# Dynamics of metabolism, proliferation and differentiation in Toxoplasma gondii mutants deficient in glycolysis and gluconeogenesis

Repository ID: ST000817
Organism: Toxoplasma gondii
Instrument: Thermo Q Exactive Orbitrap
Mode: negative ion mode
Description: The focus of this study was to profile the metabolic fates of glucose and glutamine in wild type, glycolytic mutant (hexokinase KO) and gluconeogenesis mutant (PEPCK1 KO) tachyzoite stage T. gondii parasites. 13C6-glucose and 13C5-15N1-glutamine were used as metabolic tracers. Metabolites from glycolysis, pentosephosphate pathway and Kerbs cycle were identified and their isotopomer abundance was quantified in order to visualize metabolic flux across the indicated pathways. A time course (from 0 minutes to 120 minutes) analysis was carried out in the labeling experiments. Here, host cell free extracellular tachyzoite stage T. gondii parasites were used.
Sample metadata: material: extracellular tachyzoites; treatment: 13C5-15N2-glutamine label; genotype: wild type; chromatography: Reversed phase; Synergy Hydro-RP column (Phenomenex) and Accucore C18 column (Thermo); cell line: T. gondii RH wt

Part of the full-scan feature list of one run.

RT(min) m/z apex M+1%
1.51 474.761 2.6e5 -
1.51 648.794 2.6e5 -
1.51 558.595 2.4e5 -
1.51 550.781 2.3e5 -
1.51 550.938 2.0e5 -
1.51 372.821 3.5e5 -
1.51 604.902 3.4e5 -
1.51 380.852 3.3e5 -
1.51 406.773 2.7e5 -
1.51 280.016 2.6e5 -
1.51 458.652 2.2e5 -
1.51 383.908 1.8e5 -
1.52 704.756 3.6e5 -
1.52 452.706 3.5e5 -
1.52 370.823 3.4e5 -
1.52 381.009 3.3e5 -
1.52 403.965 3.1e5 -
1.52 422.000 3.0e5 -
1.52 654.829 3.0e5 -
1.52 226.816 2.8e5 -
1.52 468.681 2.7e5 -
1.52 470.677 2.5e5 -
1.52 681.078 2.3e5 -
1.52 350.787 2.1e5 -
1.52 367.976 3.3e5 -
1.52 410.722 3.3e5 -
1.52 395.934 3.2e5 -
1.52 236.846 3.1e5 -
1.52 225.061 2.7e5 -
1.52 232.026 2.6e5 -
1.52 219.057 2.4e5 -
1.52 560.830 2.3e5 -
1.52 104.034 2.3e5 -
1.52 392.752 2.2e5 -
1.52 498.924 1.9e5 -
1.53 415.905 3.7e5 -
1.53 662.771 3.5e5 -
1.53 161.993 3.2e5 -
1.53 453.893 3.0e5 -
1.53 343.920 2.5e5 -
1.53 539.765 2.3e5 -
1.53 310.017 2.2e5 -
1.53 600.818 2.1e5 -
1.53 490.892 2.1e5 -
1.53 293.953 3.6e5 -
1.53 301.985 3.6e5 -
1.53 424.991 3.4e5 -
1.53 354.760 3.2e5 -
1.53 480.706 3.2e5 -
1.53 385.905 3.2e5 -
1.53 341.923 3.1e5 -
1.53 776.692 3.1e5 -
1.53 360.795 3.0e5 -
1.53 562.918 3.0e5 -
1.53 226.005 2.9e5 -
1.53 425.935 2.8e5 -
1.53 508.056 2.5e5 -
1.53 590.835 2.5e5 -
1.53 412.719 2.5e5 -
1.53 722.728 2.5e5 -
1.53 367.886 2.5e5 -
1.53 574.569 2.4e5 -
1.53 794.662 2.2e5 -
1.53 610.846 1.9e5 -
1.53 402.690 1.9e5 -
1.54 234.848 3.5e5 -
1.54 556.882 2.6e5 -
1.54 441.867 2.5e5 -
1.54 224.819 2.2e5 -
1.54 519.793 2.2e5 -
1.54 428.128 3.6e5 -
1.54 588.028 2.7e5 -
1.54 330.754 2.6e5 -
1.54 386.197 3.6e5 -
1.54 359.944 3.2e5 -
1.54 746.979 3.0e5 -
1.54 424.120 2.9e5 -
1.54 566.015 2.7e5 -
1.54 154.076 2.6e5 -
1.54 623.973 2.6e5 -
1.54 372.977 2.4e5 -
1.55 646.797 3.7e5 -
1.55 339.141 3.6e5 -
1.55 269.974 3.6e5 -
1.55 472.110 3.3e5 -
1.55 226.983 3.1e5 -
1.55 804.938 2.9e5 -
1.55 518.607 2.7e5 -
1.55 502.871 2.6e5 -
1.55 214.048 2.5e5 -
1.55 329.943 2.5e5 -
1.55 725.914 2.5e5 -
1.55 407.063 2.4e5 -
1.55 445.861 2.3e5 -
1.55 333.060 1.9e5 -
1.55 631.061 3.4e5 -
1.55 788.964 3.2e5 -
1.55 571.106 3.2e5 -
1.55 665.958 2.8e5 -
1.55 344.731 2.8e5 -
1.55 606.810 2.7e5 -
1.55 500.636 2.7e5 -
1.55 562.589 2.6e5 -
1.55 525.788 2.2e5 -
1.55 479.809 2.1e5 -
1.56 472.096 3.5e5 -
1.56 523.791 3.3e5 -
1.56 209.028 3.0e5 -
1.56 467.829 2.9e5 -
1.56 548.851 2.9e5 -
1.56 532.877 2.9e5 -
1.56 312.028 2.8e5 -
1.56 425.845 2.6e5 -
1.56 568.011 2.5e5 -
1.56 675.043 2.4e5 -
1.56 588.886 2.3e5 -
1.56 592.540 1.8e5 -
1.56 494.079 3.2e5 -
1.56 463.835 3.2e5 -
1.56 780.685 3.1e5 -
1.56 687.023 3.1e5 -
1.56 409.919 3.1e5 -
1.56 475.861 3.0e5 -
1.56 764.711 3.0e5 -
1.56 402.690 2.7e5 -
1.56 447.166 2.7e5 -
1.56 350.787 2.6e5 -
1.56 373.163 2.5e5 -
1.56 446.672 2.5e5 -
1.56 486.073 2.5e5 -
1.56 327.122 2.5e5 -
1.56 586.031 2.5e5 -
1.56 462.646 2.1e5 -
1.56 482.997 1.8e5 -
1.57 576.566 3.5e5 -
1.57 590.883 3.5e5 -
1.57 720.730 3.3e5 -
1.57 530.054 3.2e5 -
1.57 645.986 3.2e5 -
1.57 444.674 3.1e5 -
1.57 504.631 3.0e5 -
1.57 702.759 3.0e5 -
1.57 790.960 2.9e5 -
1.57 733.002 2.9e5 -
1.57 578.563 2.8e5 -
1.57 846.921 2.6e5 -
1.57 548.898 2.5e5 -
1.57 182.056 1.5e5 -
1.57 371.073 3.6e5 -
1.57 386.716 3.5e5 -
1.57 667.955 3.2e5 -
1.57 560.592 2.9e5 -
1.57 283.105 2.9e5 -
1.57 703.945 2.8e5 -
1.57 283.964 2.7e5 -
1.57 211.012 2.6e5 -
1.57 288.956 2.1e5 -
1.58 288.770 3.1e5 -
1.58 503.819 3.1e5 -
1.58 135.029 2.8e5 -
1.58 260.999 2.3e5 -
1.58 119.946 2.3e5 -
1.58 486.990 2.2e5 -
1.58 483.804 2.7e5 -
1.58 429.032 2.5e5 -
1.58 502.633 3.2e5 -
1.58 718.733 3.2e5 -
1.58 760.718 3.1e5 -
1.58 210.005 3.1e5 -
1.58 501.822 2.7e5 -
1.59 316.082 2.9e5 -
1.59 383.908 2.2e5 -
1.60 528.057 3.6e5 -
1.60 213.017 3.2e5 -
1.60 372.147 3.2e5 -
1.60 493.160 2.7e5 -
1.60 392.162 2.4e5 -
1.60 160.061 1.7e5 -
1.60 318.061 3.6e5 -
1.60 229.036 3.1e5 -
1.60 483.178 2.9e5 -
1.60 358.008 2.3e5 -
1.60 323.040 2.2e5 -
1.60 293.034 2.1e5 -
1.60 675.043 1.9e5 -
1.61 321.077 3.6e5 -
1.61 289.022 3.6e5 -
1.61 375.152 3.5e5 -
1.61 251.065 3.1e5 -
1.61 331.126 2.6e5 -
1.61 386.982 2.0e5 -
1.61 283.070 3.6e5 -
1.61 361.137 3.5e5 -
1.61 194.083 3.5e5 -
1.61 309.024 3.2e5 -
1.61 328.059 3.1e5 -
1.61 362.121 2.9e5 -
1.61 488.942 2.9e5 -
1.61 265.081 2.6e5 -
1.61 283.052 2.5e5 -
1.61 490.939 2.4e5 -
1.61 345.142 1.9e5 -
1.61 280.016 1.9e5 -
1.61 269.068 1.9e5 -
1.62 151.025 3.5e5 -
1.62 305.053 3.2e5 -
1.62 134.894 2.7e5 -
1.62 136.036 2.5e5 -
1.62 197.970 3.2e5 -
1.62 482.997 2.7e5 -
1.62 521.154 2.3e5 -
1.62 502.872 2.3e5 -
1.62 259.060 9.5e4 -
1.62 259.023 2.7e5 -
1.62 410.742 2.4e5 -
1.63 132.029 3.1e5 -
1.63 204.004 2.8e5 -
1.63 176.825 2.8e5 -
1.63 332.799 2.3e5 -
1.63 546.945 2.0e5 -
1.63 381.009 1.6e5 -
1.64 623.119 2.6e5 -
1.64 625.969 2.4e5 -
1.64 667.956 1.9e5 -
1.64 442.678 2.8e5 -
1.64 355.140 2.7e5 -
1.65 584.845 2.5e5 -
1.65 504.958 1.9e5 -
1.65 534.921 2.1e5 -
1.65 776.691 1.9e5 -
1.65 196.054 1.9e5 -
1.66 388.760 2.8e5 -
1.66 530.071 2.8e5 -
1.66 757.254 2.3e5 -
1.66 590.836 1.7e5 -
1.66 222.868 2.1e5 -
1.66 323.029 3.4e5 -
1.66 309.111 2.4e5 -
1.66 586.031 2.2e5 -
1.66 452.707 2.1e5 -
1.66 780.686 2.1e5 -
1.66 614.093 1.8e5 -
1.66 152.111 1.1e5 -
1.67 430.983 3.2e5 -
1.67 275.042 2.6e5 -
1.67 131.082 2.4e5 -
1.67 675.091 2.3e5 -
1.67 372.148 2.0e5 -
1.67 623.973 1.9e5 -
1.67 720.729 1.7e5 -
1.67 386.763 9.5e4 -
1.68 373.025 2.5e5 -
1.68 733.002 9.5e4 -
1.68 164.059 3.0e5 -
1.68 350.787 2.5e5 -
1.68 617.085 1.8e5 -
1.68 503.819 1.6e5 -
1.69 132.041 3.0e5 -
1.69 135.020 3.0e5 -
1.69 720.062 2.0e5 -
1.69 312.078 1.9e5 -
1.69 362.051 1.9e5 -
1.69 566.015 1.9e5 -
1.69 274.840 1.8e5 -
1.69 329.978 1.5e5 -
1.69 244.102 1.3e5 -
1.69 241.041 9.0e4 -
1.69 274.887 2.8e5 -
1.69 295.984 2.7e5 -
1.69 272.032 2.7e5 -
1.69 160.061 2.5e5 -
1.69 662.104 2.5e5 -
1.69 362.121 2.3e5 -
1.69 196.054 1.8e5 -
1.69 192.033 8.9e4 -
1.70 250.037 2.5e5 -
1.70 411.915 2.3e5 -
1.70 261.109 2.3e5 -
1.70 346.776 2.1e5 -
1.70 570.004 2.1e5 -
1.70 356.105 2.1e5 -
1.70 170.901 1.8e5 -
1.70 129.018 3.0e5 -
1.70 331.126 3.0e5 -
1.70 158.846 2.9e5 -
1.70 472.110 2.5e5 -
1.70 297.981 2.1e5 -
1.70 386.982 1.8e5 -
1.70 482.950 1.8e5 -
1.70 471.927 1.7e5 -
1.70 197.039 2.3e5 -
1.70 345.142 2.2e5 -
1.71 207.051 2.5e5 -
1.71 122.906 2.2e5 -
1.71 384.985 2.2e5 -
1.71 477.010 1.7e5 -
1.71 390.758 1.4e5 -
1.71 346.126 3.2e5 -
1.71 316.115 3.1e5 -
1.71 510.048 3.0e5 -
1.71 235.082 1.6e5 -
1.71 508.055 1.4e5 -
1.71 246.075 1.1e5 -
1.72 187.990 2.8e5 -
1.72 301.058 2.6e5 -
1.72 568.008 2.3e5 -
1.72 336.072 2.0e5 -
1.72 302.100 1.8e5 -
1.72 232.026 3.6e5 -
1.72 333.048 2.6e5 -
1.72 209.027 1.6e5 -
1.72 602.815 1.6e5 -
1.72 262.070 9.4e4 -
1.73 322.045 2.6e5 -
1.73 389.039 2.5e5 -
1.73 232.066 2.3e5 -
1.73 355.029 1.7e5 -
1.73 269.068 1.7e5 -
1.73 331.135 1.7e5 -
1.73 358.008 1.5e5 -
1.73 293.034 1.4e5 -
1.73 303.084 2.5e5 -
1.73 131.082 1.6e5 -
1.73 194.946 1.6e5 -
1.73 132.867 1.4e5 -
1.73 116.071 1.4e5 -
1.74 126.904 2.0e5 -
1.74 164.011 1.9e5 -
1.74 355.140 1.4e5 -
1.74 230.900 1.9e5 -
1.74 329.979 1.6e5 -
1.74 115.003 1.3e5 -
1.74 424.991 1.2e5 -
1.74 146.982 2.8e5 -
1.74 268.102 2.6e5 -
1.74 325.019 2.4e5 -
1.74 305.034 2.3e5 -
1.74 181.071 1.5e5 -
1.74 351.912 1.4e5 -
1.74 468.064 1.3e5 -
1.74 548.898 1.3e5 -
1.74 332.846 7.3e4 -
1.75 122.024 3.5e5 -
1.75 202.091 2.4e5 -
1.75 154.076 1.7e5 -
1.75 505.160 1.4e5 -
1.75 244.898 1.4e5 -
1.75 588.839 1.3e5 -
1.75 438.968 1.2e5 -
1.75 263.044 7.5e4 -
1.75 317.954 3.6e5 -
1.75 307.925 3.4e5 -
1.75 529.148 1.6e5 -
1.75 121.028 1.5e5 -
1.75 131.070 1.3e5 -
1.76 512.045 2.2e5 -
1.76 329.061 1.4e5 -
1.76 265.941 1.2e5 -
1.76 504.958 1.2e5 -
1.76 425.841 1.8e5 -
1.76 226.005 1.6e5 -
1.76 286.820 1.2e5 -
1.77 407.005 2.6e5 -
1.77 216.919 1.9e5 -
1.77 365.886 1.7e5 -
1.77 377.910 1.6e5 -
1.77 369.926 1.3e5 -
1.77 237.195 1.1e5 -
1.77 331.080 2.6e5 -
1.77 157.011 2.3e5 -
1.77 379.012 1.9e5 -
1.77 327.026 1.8e5 -
1.77 297.981 1.5e5 -
1.78 319.951 2.6e5 -
1.78 325.896 1.7e5 -
1.78 134.091 2.5e5 -
1.78 229.971 1.2e5 -
1.78 349.046 2.3e5 -
1.78 193.001 1.8e5 -
1.78 570.004 1.4e5 -
1.78 222.868 1.3e5 -
1.78 289.105 1.3e5 -
1.78 246.075 7.6e4 -
1.79 207.981 3.2e5 -
1.79 367.881 2.1e5 -
1.79 409.002 2.1e5 -
1.79 218.067 1.3e5 -
1.79 150.022 1.3e5 -
1.79 520.077 1.1e5 -
1.79 253.999 2.8e5 -
1.79 327.983 1.7e5 -
1.79 172.040 1.5e5 -
1.79 306.013 1.4e5 -
1.79 386.983 1.3e5 -
1.79 462.118 1.2e5 -
1.80 358.126 3.2e5 -
1.80 311.967 2.5e5 -
1.80 270.024 2.5e5 -
1.80 417.164 2.1e5 -
1.80 196.022 1.9e5 -
